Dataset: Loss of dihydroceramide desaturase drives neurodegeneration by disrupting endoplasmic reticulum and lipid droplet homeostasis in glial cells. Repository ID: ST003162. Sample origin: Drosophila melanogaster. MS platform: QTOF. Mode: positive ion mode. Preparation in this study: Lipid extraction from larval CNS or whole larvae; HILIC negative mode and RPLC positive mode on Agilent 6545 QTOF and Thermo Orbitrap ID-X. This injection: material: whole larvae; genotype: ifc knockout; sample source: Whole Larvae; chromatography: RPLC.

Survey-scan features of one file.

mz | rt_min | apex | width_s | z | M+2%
369.257 | 0.93 | 9.4e3 | 22 | - | -
129.102 | 0.93 | 1.4e3 | 26 | - | -
748.826 | 0.94 | 4.7e3 | 35 | - | -
437.098 | 0.94 | 1.7e3 | 18 | 1 | -
86.098 | 0.94 | 2.6e3 | 26 | - | -
616.825 | 0.94 | 2.4e3 | 27 | - | -
112.087 | 0.94 | 1.4e3 | 23 | - | -
341.226 | 0.95 | 1.8e3 | 22 | - | -
528.899 | 0.96 | 3.5e3 | 27 | - | -
227.206 | 0.96 | 1.6e3 | 4 | - | -
252.229 | 0.96 | 1.4e3 | 5 | - | -
374.917 | 0.97 | 8.2e3 | 37 | - | -
100.112 | 0.97 | 4.3e3 | 43 | - | -
317.241 | 0.97 | 1.7e3 | 24 | - | -
1100.753 | 0.99 | 2.1e3 | 25 | - | -
1295.752 | 0.99 | 4.2e3 | 5 | 1 | -
1295.842 | 1.00 | 5.6e3 | 10 | - | -
1425.826 | 1.00 | 3.9e3 | 7 | - | -
1540.342 | 1.00 | 3.3e3 | 5 | - | -
1298.206 | 1.00 | 3.3e3 | 4 | - | -
1297.940 | 1.00 | 3.2e3 | 4 | - | -
1296.664 | 1.00 | 2.7e3 | 3 | - | -
1187.862 | 1.00 | 2.6e3 | 3 | 3 | -
1276.719 | 1.00 | 2.0e3 | 3 | - | -
274.274 | 1.00 | 1.9e3 | 27 | - | -
1276.551 | 1.00 | 1.7e3 | 2 | - | -
214.920 | 1.00 | 1.7e3 | 26 | - | -
1260.462 | 1.01 | 1.0e4 | 10 | - | -
1260.554 | 1.01 | 1.0e4 | 5 | - | -
1296.206 | 1.01 | 9.9e3 | 7 | - | -
1260.740 | 1.01 | 8.7e3 | 14 | - | -
1386.405 | 1.01 | 6.6e3 | 9 | - | -
1296.387 | 1.01 | 6.5e3 | 7 | - | -
983.705 | 1.01 | 6.1e3 | 7 | 1 | -
1386.308 | 1.01 | 6.0e3 | 8 | - | -
1056.329 | 1.01 | 5.3e3 | 4 | - | -
1296.476 | 1.01 | 5.0e3 | 7 | - | -
1298.023 | 1.01 | 4.4e3 | 6 | - | -
922.287 | 1.01 | 4.4e3 | 7 | - | -
1386.213 | 1.01 | 4.3e3 | 13 | - | -
1188.023 | 1.01 | 4.3e3 | 7 | 3 | -
1298.115 | 1.01 | 4.2e3 | 6 | - | -
1386.810 | 1.01 | 4.2e3 | 6 | - | -
1425.428 | 1.01 | 3.9e3 | 7 | 2 | -
1262.462 | 1.01 | 3.4e3 | 7 | - | -
98.984 | 1.01 | 3.2e3 | 9 | - | -
1189.936 | 1.01 | 2.7e3 | 5 | - | -
1155.429 | 1.01 | 2.7e3 | 3 | - | -
1540.229 | 1.01 | 2.5e3 | 5 | - | -
1426.025 | 1.01 | 2.5e3 | 4 | - | -
1282.744 | 1.01 | 2.4e3 | 3 | - | -
1298.384 | 1.01 | 2.4e3 | 4 | - | -
1583.808 | 1.01 | 2.3e3 | 3 | - | -
1189.858 | 1.01 | 2.3e3 | 3 | - | -
1371.901 | 1.01 | 2.0e3 | 3 | - | -
1190.270 | 1.01 | 2.0e3 | 2 | - | -
1260.372 | 1.02 | 1.0e4 | 5 | - | -
1296.025 | 1.02 | 9.5e3 | 7 | - | -
1260.643 | 1.02 | 8.7e3 | 5 | - | -
1386.511 | 1.02 | 6.8e3 | 8 | - | -
922.228 | 1.02 | 6.2e3 | 6 | - | -
1137.433 | 1.02 | 6.2e3 | 6 | - | -
1260.824 | 1.02 | 6.1e3 | 8 | - | -
984.841 | 1.02 | 6.0e3 | 5 | 1 | -
1425.626 | 1.02 | 5.5e3 | 7 | - | -
1134.972 | 1.02 | 5.1e3 | 5 | - | -
1134.360 | 1.02 | 5.1e3 | 5 | - | -
1188.108 | 1.02 | 4.9e3 | 11 | - | -
1137.361 | 1.02 | 4.8e3 | 2 | - | -
921.914 | 1.02 | 4.6e3 | 6 | 2 | -
1055.325 | 1.02 | 4.6e3 | 6 | - | -
1262.551 | 1.02 | 4.5e3 | 4 | - | -
1425.527 | 1.02 | 4.3e3 | 8 | - | -
1297.840 | 1.02 | 3.8e3 | 5 | - | -
1262.370 | 1.02 | 3.7e3 | 5 | - | -
1228.967 | 1.02 | 3.3e3 | 5 | - | -
1137.892 | 1.02 | 3.0e3 | 5 | 1 | -
1540.566 | 1.02 | 2.9e3 | 5 | - | -
1386.106 | 1.02 | 2.9e3 | 5 | 2 | -
1155.671 | 1.02 | 2.7e3 | 3 | - | -
1155.588 | 1.02 | 2.6e3 | 3 | - | -
1155.838 | 1.02 | 2.6e3 | 2 | - | -
922.479 | 1.02 | 2.5e3 | 4 | - | -
1155.758 | 1.02 | 2.3e3 | 3 | - | -
1135.134 | 1.02 | 2.3e3 | 3 | - | -
1282.650 | 1.02 | 1.9e3 | 4 | - | -
1053.545 | 1.03 | 1.0e4 | 5 | - | -
158.961 | 1.03 | 9.8e3 | 39 | - | -
1053.616 | 1.03 | 9.7e3 | 6 | - | -
1053.759 | 1.03 | 9.6e3 | 6 | 1 | -
983.375 | 1.03 | 9.6e3 | 6 | - | -
1296.116 | 1.03 | 9.4e3 | 8 | - | -
1134.662 | 1.03 | 8.5e3 | 5 | - | -
1053.829 | 1.03 | 8.5e3 | 6 | 1 | -
1055.046 | 1.03 | 8.2e3 | 6 | 1 | -
983.309 | 1.03 | 7.6e3 | 5 | 3 | -
1053.472 | 1.03 | 7.4e3 | 4 | - | -
1135.892 | 1.03 | 7.2e3 | 6 | - | -
1296.297 | 1.03 | 7.2e3 | 8 | - | -
1135.971 | 1.03 | 6.8e3 | 6 | 1 | 42
1134.435 | 1.03 | 6.8e3 | 3 | - | -
1134.741 | 1.03 | 6.4e3 | 6 | 1 | -
1055.113 | 1.03 | 5.8e3 | 7 | 1 | -
984.975 | 1.03 | 5.6e3 | 5 | 1 | -
1136.284 | 1.03 | 5.3e3 | 8 | 1 | -
1425.726 | 1.03 | 4.4e3 | 7 | - | -
1296.570 | 1.03 | 4.2e3 | 7 | - | -
985.909 | 1.03 | 4.1e3 | 6 | - | -
1230.468 | 1.03 | 4.0e3 | 3 | - | -
1386.905 | 1.03 | 4.0e3 | 5 | - | -
1188.441 | 1.03 | 3.9e3 | 7 | - | -
1054.044 | 1.03 | 3.8e3 | 6 | - | -
1262.644 | 1.03 | 3.8e3 | 7 | - | -
1231.888 | 1.03 | 3.6e3 | 4 | - | -
1229.050 | 1.03 | 3.5e3 | 5 | - | -
867.800 | 1.03 | 3.5e3 | 3 | - | -
867.862 | 1.03 | 3.3e3 | 4 | - | -
1055.469 | 1.03 | 3.3e3 | 4 | 2 | -
1425.328 | 1.03 | 3.3e3 | 6 | - | -
1056.613 | 1.03 | 3.2e3 | 4 | - | -
1134.276 | 1.03 | 3.2e3 | 3 | - | -
1262.281 | 1.03 | 3.1e3 | 5 | - | -
1262.827 | 1.03 | 3.1e3 | 3 | - | -
985.176 | 1.03 | 3.0e3 | 3 | - | -
1297.753 | 1.03 | 2.9e3 | 5 | - | -
868.088 | 1.03 | 2.8e3 | 4 | - | -
1297.658 | 1.03 | 2.8e3 | 4 | - | -
1295.660 | 1.03 | 2.3e3 | 4 | - | -
1054.975 | 1.04 | 7.8e3 | 5 | 1 | 31
1295.934 | 1.04 | 7.3e3 | 7 | - | -
922.164 | 1.04 | 6.7e3 | 7 | - | -
983.243 | 1.04 | 6.6e3 | 4 | 3 | -
1136.201 | 1.04 | 6.2e3 | 6 | - | -
1136.126 | 1.04 | 6.2e3 | 6 | 1 | -
1053.400 | 1.04 | 6.1e3 | 8 | 2 | -
1054.907 | 1.04 | 5.8e3 | 4 | 2 | -
1134.894 | 1.04 | 5.6e3 | 6 | - | -
1386.711 | 1.04 | 5.0e3 | 12 | - | -
1137.586 | 1.04 | 4.8e3 | 5 | 1 | -
1137.512 | 1.04 | 4.8e3 | 7 | - | -
985.040 | 1.04 | 4.6e3 | 5 | - | -
1137.740 | 1.04 | 4.4e3 | 5 | - | -
985.106 | 1.04 | 4.3e3 | 3 | - | -
1137.663 | 1.04 | 4.2e3 | 5 | - | -
984.908 | 1.04 | 4.1e3 | 6 | - | -
983.838 | 1.04 | 3.7e3 | 6 | - | -
1139.050 | 1.04 | 3.6e3 | 5 | - | -
924.789 | 1.04 | 3.6e3 | 28 | - | -
1232.135 | 1.04 | 3.3e3 | 4 | - | -
1187.941 | 1.04 | 3.3e3 | 10 | 3 | -
1231.972 | 1.04 | 3.1e3 | 4 | 2 | -
1247.379 | 1.04 | 2.8e3 | 4 | - | -
1232.301 | 1.04 | 2.8e3 | 2 | - | -
1229.301 | 1.04 | 2.7e3 | 4 | - | -
1343.875 | 1.04 | 2.7e3 | 3 | - | -
1540.673 | 1.04 | 2.6e3 | 3 | - | -
1228.882 | 1.04 | 2.5e3 | 4 | 3 | -
923.661 | 1.04 | 2.4e3 | 3 | - | -
84.960 | 1.04 | 2.4e3 | 29 | - | -
1344.151 | 1.04 | 2.3e3 | 3 | - | -
1053.686 | 1.04 | 9.5e3 | 6 | 1 | -
1134.585 | 1.04 | 7.3e3 | 6 | - | -
1134.813 | 1.04 | 6.6e3 | 6 | 1 | -
1055.189 | 1.04 | 6.2e3 | 7 | - | -
1055.258 | 1.04 | 6.1e3 | 6 | 1 | 47
1136.050 | 1.04 | 5.9e3 | 8 | 1 | 49
1134.509 | 1.04 | 5.9e3 | 5 | - | -
1136.353 | 1.04 | 4.9e3 | 6 | - | -
983.778 | 1.04 | 4.9e3 | 6 | 1 | 98
984.577 | 1.04 | 4.8e3 | 5 | - | -
1056.403 | 1.04 | 4.5e3 | 6 | 1 | -
1057.759 | 1.04 | 4.4e3 | 6 | - | -
1057.550 | 1.04 | 3.8e3 | 6 | - | -
1057.330 | 1.04 | 3.6e3 | 3 | 2 | -
1137.819 | 1.04 | 3.5e3 | 2 | 1 | -
1540.456 | 1.04 | 3.3e3 | 7 | - | -
1343.962 | 1.04 | 3.2e3 | 4 | - | -
923.411 | 1.04 | 3.1e3 | 4 | - | -
1119.657 | 1.04 | 3.1e3 | 2 | - | -
1387.003 | 1.04 | 3.0e3 | 5 | - | -
1190.026 | 1.04 | 2.6e3 | 5 | - | -
170.117 | 1.04 | 2.5e3 | 4 | - | -
1342.328 | 1.04 | 2.4e3 | 3 | - | -
1190.102 | 1.04 | 2.3e3 | 4 | - | -
1017.052 | 1.05 | 5.8e3 | 11 | 1 | -
1053.972 | 1.05 | 5.5e3 | 6 | - | -
932.047 | 1.05 | 5.3e3 | 10 | - | -
1260.189 | 1.05 | 5.1e3 | 14 | - | -
1232.056 | 1.05 | 4.4e3 | 4 | - | -
1136.438 | 1.05 | 4.1e3 | 9 | - | -
932.218 | 1.05 | 4.1e3 | 8 | - | -
867.922 | 1.05 | 4.0e3 | 4 | - | -
931.796 | 1.05 | 4.0e3 | 11 | 3 | -
1135.661 | 1.05 | 3.6e3 | 5 | - | -
1230.308 | 1.05 | 3.6e3 | 6 | 3 | -
1262.733 | 1.05 | 3.1e3 | 7 | - | -
1342.679 | 1.05 | 2.8e3 | 2 | - | -
1342.421 | 1.05 | 2.7e3 | 4 | - | -
923.541 | 1.05 | 2.6e3 | 4 | - | -
1138.161 | 1.05 | 2.4e3 | 3 | - | -
